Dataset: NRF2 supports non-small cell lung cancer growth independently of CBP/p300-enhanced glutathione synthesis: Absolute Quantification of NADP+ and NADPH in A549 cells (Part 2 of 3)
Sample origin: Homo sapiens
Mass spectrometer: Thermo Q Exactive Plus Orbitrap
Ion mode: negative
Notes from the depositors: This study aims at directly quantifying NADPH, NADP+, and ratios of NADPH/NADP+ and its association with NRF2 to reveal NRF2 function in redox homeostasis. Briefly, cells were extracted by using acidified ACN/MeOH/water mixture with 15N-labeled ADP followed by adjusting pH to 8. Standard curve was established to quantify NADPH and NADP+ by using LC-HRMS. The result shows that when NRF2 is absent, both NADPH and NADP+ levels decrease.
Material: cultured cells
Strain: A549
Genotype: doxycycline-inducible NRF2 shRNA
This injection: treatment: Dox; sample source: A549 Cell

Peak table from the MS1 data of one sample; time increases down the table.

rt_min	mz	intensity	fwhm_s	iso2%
4.54	132.982	2.9e5	3	-
4.55	60.017	1.9e6	4	-
4.55	175.043	1.1e6	4	-
4.55	96.970	4.2e5	7	-
4.55	380.016	1.1e5	3	-
4.57	328.047	7.0e5	4	2
4.57	76.970	3.2e5	5	-
4.57	61.018	1.9e6	2	-
4.57	142.021	1.5e6	5	-
4.57	132.982	2.9e5	2	-
4.57	284.057	1.0e5	4	-
4.58	82.954	3.0e5	7	-
4.59	94.981	1.1e6	2	-
4.59	141.012	2.6e5	17	-
4.60	360.970	1.1e5	3	-
4.61	338.989	7.9e5	4	2
4.62	60.017	1.8e6	5	-
4.63	94.981	1.1e6	4	-
4.63	175.043	1.1e6	2	-
4.64	78.959	4.2e5	16	-
4.65	83.025	1.8e5	7	-
4.65	172.952	9.6e4	7	-
4.66	60.017	1.6e6	1	-
4.66	142.021	1.5e6	4	-
4.66	110.025	2.1e5	3	-
4.66	154.942	1.3e5	6	-
4.66	299.056	1.1e5	4	-
4.67	343.047	7.4e5	6	3
4.68	156.944	1.2e6	5	-
4.68	94.981	1.1e6	1	-
4.68	73.030	3.9e5	10	-
4.68	76.970	3.2e5	8	-
4.69	132.982	3.0e5	7	-
4.69	96.970	3.6e5	6	-
4.69	82.954	2.9e5	9	-
4.69	116.929	2.1e5	2	-
4.69	172.951	1.0e5	11	-
4.70	175.043	1.2e6	4	-
4.71	156.944	1.3e6	3	-
4.71	386.009	9.9e4	4	-
4.71	60.017	1.8e6	1	-
4.71	128.036	1.4e5	4	-
4.71	172.951	1.1e5	7	-
4.72	110.025	1.5e6	4	-
4.72	240.052	1.4e6	4	1
4.72	284.041	6.2e5	4	-
4.72	418.031	4.6e5	4	-
4.72	196.062	3.2e5	4	-
4.72	364.027	2.7e5	4	-
4.72	440.013	2.3e5	4	-
4.72	424.048	8.6e4	4	-
4.73	60.017	1.9e6	2	-
4.74	94.981	1.1e6	4	-
4.75	175.043	1.1e6	4	-
4.75	276.932	1.2e5	334	-
4.76	76.970	3.0e5	4	-
4.77	94.981	1.1e6	1	-
4.79	89.025	2.2e5	32	-
4.79	217.014	1.9e5	2	-
4.80	60.017	1.9e6	2	-
4.80	94.981	1.2e6	5	-
4.80	96.970	3.5e5	13	-
4.80	93.035	8.7e4	5	-
4.80	175.043	1.1e6	5	-
4.80	73.030	3.9e5	3	-
4.80	225.004	3.0e5	4	-
4.80	338.989	6.9e4	4	-
4.82	60.017	1.8e6	1	-
4.83	73.030	4.0e5	2	-
4.84	82.954	2.6e5	10	-
4.85	76.970	3.0e5	1	-
4.85	60.017	1.9e6	4	-
4.86	155.947	1.8e6	3	-
4.87	94.981	1.1e6	1	-
4.87	76.970	3.2e5	1	-
4.87	175.043	1.1e6	3	-
4.87	99.007	2.1e5	5	-
4.89	142.021	1.6e6	2	-
4.89	94.981	1.2e6	1	-
4.89	156.991	3.1e5	350	-
4.90	60.017	1.9e6	2	-
4.90	73.030	3.9e5	6	-
4.91	94.981	1.1e6	4	-
4.94	141.013	2.7e5	9	-
4.94	154.941	1.2e5	3	-
4.95	142.021	1.5e6	4	-
4.95	76.970	3.2e5	5	-
4.97	175.043	1.1e6	9	-
4.97	60.017	1.9e6	7	-
4.97	94.981	1.1e6	2	-
4.97	73.030	4.0e5	4	-
4.97	76.970	3.2e5	2	-
4.97	136.992	8.3e4	167	-
4.98	172.966	8.0e4	11	-
4.99	78.959	3.3e5	5	-
5.00	73.030	4.0e5	1	-
5.01	127.002	1.9e6	3	-
5.01	155.947	1.8e6	3	-
5.01	99.007	2.1e5	5	-
5.01	172.951	9.3e4	12	-
5.02	73.030	3.9e5	1	-
5.03	78.959	3.8e5	4	-
5.03	442.017	1.5e5	5	-
5.03	172.951	9.5e4	10	-
5.03	68.996	1.1e5	23	-
5.04	83.025	2.1e5	11	-
5.06	132.982	3.9e5	23	-
5.07	175.043	1.1e6	2	-
5.07	289.469	1.8e5	6	-
5.07	503.960	1.7e5	5	-
5.08	481.978	9.8e5	5	3
5.09	78.959	3.4e5	3	-
5.09	99.007	2.2e5	6	-
5.10	270.926	2.0e5	447	-
5.10	60.017	1.8e6	1	-
5.10	141.012	2.6e5	6	-
5.10	225.004	1.6e5	6	-
5.10	172.951	9.9e4	16	-
5.12	155.947	1.8e6	6	-
5.12	156.944	1.2e6	8	-
5.13	78.959	3.3e5	2	-
5.13	173.958	1.3e6	31	-
5.13	94.981	1.1e6	6	-
5.13	76.970	3.3e5	8	-
5.13	172.966	8.9e4	91	-
5.14	60.017	1.9e6	3	-
5.14	73.030	4.2e5	4	-
5.16	76.970	3.0e5	2	-
5.16	403.556	1.1e5	5	-
5.17	60.017	1.7e6	2	-
5.17	156.944	1.1e6	2	-
5.17	132.982	3.9e5	3	-
5.18	155.947	1.9e6	4	-
5.18	78.959	4.0e5	2	-
5.18	338.989	9.9e4	5	-
5.19	76.970	3.3e5	8	-
5.20	60.017	1.9e6	4	-
5.20	73.030	3.8e5	4	-
5.22	142.021	1.5e6	2	-
5.22	175.043	1.1e6	8	-
5.22	96.970	2.6e5	2	-
5.22	172.952	9.0e4	2	-
5.24	94.981	1.1e6	5	-
5.25	155.947	1.7e6	2	-
5.25	78.959	5.9e5	3	-
5.25	483.965	2.0e5	7	-
5.25	500.964	6.7e4	7	-
5.27	482.962	1.9e6	7	-
5.27	175.043	1.1e6	9	-
5.27	402.995	5.8e5	7	-
5.27	580.930	1.3e5	7	-
5.27	526.926	7.9e4	7	-
5.27	281.972	6.7e4	7	-
5.28	78.959	5.7e5	2	-
5.28	289.961	3.7e5	7	-
5.28	504.944	3.5e5	7	-
5.28	240.977	1.1e5	7	-
5.28	602.912	8.3e4	7	-
5.28	484.967	6.7e4	7	-
5.30	172.951	8.5e4	11	-
5.30	60.017	1.9e6	3	-
5.31	156.944	1.1e6	4	-
5.31	132.982	4.2e5	8	-
5.31	154.942	1.2e5	10	-
5.31	141.012	2.4e5	4	-
5.32	60.017	1.6e6	1	-
5.32	96.970	2.5e5	11	-
5.33	83.025	1.9e5	4	-
5.35	142.021	1.6e6	6	-
5.35	94.981	1.1e6	5	-
5.35	73.030	4.0e5	3	-
5.35	76.970	3.1e5	5	-
5.36	60.017	1.9e6	1	-
5.38	127.002	1.9e6	10	-
5.40	82.954	1.7e5	7	-
5.43	155.947	1.7e6	10	-
5.43	142.021	1.5e6	8	-
5.43	173.958	1.2e6	23	-
5.43	175.043	1.1e6	2	-
5.43	172.951	9.0e4	17	-
5.44	94.981	1.1e6	2	-
5.44	172.952	8.0e4	5	-
5.45	155.947	1.6e6	2	-
5.45	175.043	1.1e6	2	-
5.45	73.030	4.1e5	5	-
5.47	89.025	2.1e5	20	-
5.48	83.025	1.9e5	5	-
5.49	76.970	3.3e5	3	-
5.49	73.030	4.1e5	3	-
5.50	61.989	9.8e5	41	-
5.51	155.947	1.9e6	5	-
5.51	60.017	1.9e6	1	-
5.51	175.043	1.1e6	20	-
5.51	136.937	1.5e5	159	-
5.51	127.002	1.9e6	12	-
5.51	94.981	1.2e6	6	-
5.51	99.007	2.2e5	28	-
5.52	78.959	2.5e5	14	-
5.52	68.996	1.2e5	23	-
5.55	60.017	1.9e6	1	-
5.55	142.021	1.5e6	4	-
5.55	141.011	2.4e5	2	-
5.56	73.030	3.7e5	1	-
5.57	82.954	1.9e5	6	-
5.57	76.970	3.1e5	4	-
5.59	60.017	1.8e6	1	-
5.59	94.981	1.1e6	5	-
5.59	73.030	3.9e5	3	-
5.60	60.017	1.9e6	2	-
5.60	155.947	1.6e6	4	-
5.60	154.942	1.1e5	7	-
5.60	209.041	7.3e4	8	-
5.61	172.952	8.3e4	5	-
5.61	61.018	1.9e6	2	-
5.64	142.021	1.5e6	3	-
5.64	116.929	1.8e5	2	-
5.65	419.089	1.3e6	9	4
5.66	156.944	1.1e6	2	-
5.66	73.030	4.1e5	4	-
5.66	155.002	3.9e5	22	-
5.66	83.025	2.1e5	13	-
5.66	172.951	1.0e5	9	-
5.67	60.017	1.9e6	7	-
5.67	94.981	1.1e6	3	-
5.67	172.951	9.2e4	6	-
5.69	73.030	3.9e5	1	-
5.69	76.970	3.3e5	8	-
5.70	132.982	4.4e5	24	-
5.70	371.539	2.4e5	7	-
5.70	127.002	1.8e6	1	-
5.72	155.947	1.7e6	2	-
5.72	156.944	1.1e6	2	-
5.72	73.030	3.9e5	2	-
5.72	96.970	2.0e5	4	-
5.73	173.958	1.1e6	5	-
5.73	127.002	1.9e6	7	-
5.73	60.017	1.8e6	1	-
5.73	94.981	1.1e6	2	-
5.73	132.982	4.3e5	3	-
5.76	60.017	1.8e6	2	-
5.76	76.970	3.1e5	2	-
5.76	89.025	2.1e5	64	-
5.77	94.981	1.1e6	4	-
5.77	156.944	1.1e6	3	-
5.77	96.970	2.0e5	3	-
5.77	78.959	2.6e5	4	-
5.78	60.017	1.9e6	1	-
5.78	142.021	1.4e6	2	-
5.78	76.970	2.8e5	1	-
5.80	172.951	8.9e4	9	-
5.81	73.030	4.1e5	2	-
5.81	60.017	1.9e6	1	-
5.82	132.982	4.3e5	5	-
5.82	154.954	9.7e4	6	-
5.82	60.017	1.8e6	1	-
5.82	96.970	1.9e5	2	-
5.83	94.981	1.1e6	2	-
5.83	83.025	2.0e5	7	-
5.83	156.944	1.1e6	3	-
5.85	94.981	1.1e6	3	-
5.85	172.951	8.9e4	12	-
5.85	78.959	2.7e5	9	-
5.85	293.486	7.2e4	10	-
5.86	127.002	1.8e6	2	-
5.86	73.030	3.9e5	4	-
5.86	76.970	3.0e5	5	-
5.86	172.952	1.0e5	7	-
5.86	155.947	1.8e6	9	-
5.86	156.944	1.1e6	4	-
5.87	60.017	1.9e6	1	-
5.87	134.048	8.4e4	12	-
5.88	61.989	1.0e6	41	-
5.88	83.025	1.9e5	1	-
5.88	127.002	1.8e6	3	-
5.88	523.991	1.0e5	10	-
5.88	587.980	7.0e4	10	-
5.89	603.958	2.6e5	11	5
5.89	83.025	1.9e5	2	-
5.89	360.977	1.2e5	375	-
5.89	521.008	7.7e4	10	-
5.90	155.947	1.7e6	2	-
5.90	175.043	1.1e6	7	-
5.90	132.982	4.6e5	8	-
5.90	142.021	1.5e6	2	-
5.90	94.981	1.1e6	4	-
5.90	527.971	5.4e5	11	-
5.90	625.940	1.7e5	11	-
5.90	549.954	1.1e5	11	-
5.91	301.475	5.2e5	11	-
5.91	301.977	7.3e4	12	-
5.91	90.972	7.0e4	71	-
5.92	96.970	2.0e5	19	-
5.93	155.947	1.7e6	2	-
5.93	156.944	1.1e6	4	-
5.93	173.958	1.1e6	2	-
5.93	73.030	3.7e5	4	-
5.93	154.941	1.3e5	16	-
5.95	78.959	2.3e5	3	-
5.95	142.021	1.5e6	3	-
5.96	154.943	1.1e5	11	-
5.98	173.958	1.1e6	1	-
5.98	419.089	5.7e5	19	-
6.01	155.947	1.7e6	5	-
6.01	156.944	1.1e6	2	-
6.01	73.030	4.2e5	8	-
6.01	83.025	2.0e5	16	-
6.02	99.007	2.1e5	8	-
6.03	76.970	3.1e5	5	-
6.03	173.958	1.2e6	16	-
6.04	60.017	2.0e6	4	-
6.04	155.947	1.9e6	3	-
6.04	142.021	1.6e6	3	-
6.04	156.944	1.2e6	6	-
6.04	175.043	1.2e6	10	-
6.07	78.959	2.1e5	13	-
6.07	154.954	1.2e5	38	-
6.08	76.970	2.9e5	2	-
6.08	78.959	1.9e5	1	-
6.09	172.951	9.1e4	5	-
6.09	127.002	1.9e6	3	-
6.09	73.030	4.1e5	1	-
6.10	175.043	1.1e6	2	-
6.10	116.929	2.0e5	17	-
6.12	155.947	1.8e6	11	-
6.12	73.030	3.7e5	1	-
6.12	76.970	3.1e5	3	-
6.12	172.951	8.9e4	9	-
6.13	60.017	1.9e6	5	-
6.13	156.944	1.0e6	2	-
6.14	127.002	1.8e6	2	-
6.14	94.981	1.1e6	2	-
6.14	73.030	4.0e5	3	-
6.16	94.981	1.1e6	2	-
6.17	142.021	1.6e6	5	-
6.17	141.012	3.0e5	6	-
6.20	154.941	1.2e5	9	-
6.20	141.012	2.6e5	7	-
6.21	60.017	1.9e6	2	-
6.23	99.007	2.2e5	4	-
6.23	61.018	1.9e6	2	-
6.23	127.002	1.8e6	4	-
6.23	94.981	1.1e6	4	-
6.24	96.970	1.7e5	19	-
6.25	156.944	1.1e6	9	-
6.25	132.982	4.4e5	16	-
6.25	76.970	3.4e5	6	-
6.27	175.043	1.1e6	6	-
6.29	78.959	1.6e5	4	-
6.29	142.021	1.5e6	3	-
6.32	155.947	1.7e6	3	-
6.32	73.030	3.9e5	3	-
6.33	141.012	2.6e5	7	-
6.33	142.021	1.6e6	2	-
6.33	76.970	3.1e5	8	-
6.35	127.002	1.8e6	3	-
6.35	175.043	1.1e6	6	-
6.36	60.017	1.9e6	1	-
6.36	94.981	1.1e6	5	-
6.36	132.982	4.3e5	2	-
6.36	73.030	3.8e5	2	-
6.37	73.030	4.1e5	2	-
6.39	99.007	2.0e5	3	-
6.39	172.951	9.4e4	17	-
6.42	60.017	1.9e6	1	-
6.42	155.947	1.8e6	4	-
6.42	127.002	1.8e6	2	-
6.42	132.982	4.5e5	4	-
6.43	156.944	1.2e6	8	-
6.43	76.970	3.0e5	3	-
6.45	127.002	1.8e6	1	-
6.46	173.958	1.1e6	19	-
6.46	94.981	1.1e6	2	-
6.46	61.989	1.0e6	12	-
6.47	76.970	3.1e5	2	-
6.48	142.021	1.5e6	7	-
6.48	141.012	2.8e5	8	-
6.49	94.981	1.1e6	2	-
6.49	156.944	1.1e6	2	-
6.49	132.982	4.3e5	5	-
6.51	73.030	4.0e5	10	-
6.52	61.018	1.9e6	2	-
6.52	172.951	9.2e4	12	-
6.53	175.043	1.1e6	12	-
6.53	99.007	2.0e5	3	-
6.54	61.989	9.4e5	2	-
6.55	155.947	1.7e6	1	-
6.55	94.981	1.1e6	3	-
6.55	156.944	1.1e6	5	-
6.55	132.982	4.4e5	2	-
6.55	76.970	3.1e5	3	-
6.55	61.989	1.0e6	1	-
6.55	82.954	1.9e5	8	-
6.56	96.970	1.2e5	3	-
6.57	60.017	1.9e6	1	-
6.57	78.959	1.8e5	5	-
6.57	172.951	8.4e4	16	-
6.59	172.966	7.2e4	16	-
6.60	127.002	1.7e6	1	-
6.60	76.970	3.0e5	1	-
6.61	73.030	4.2e5	2	-
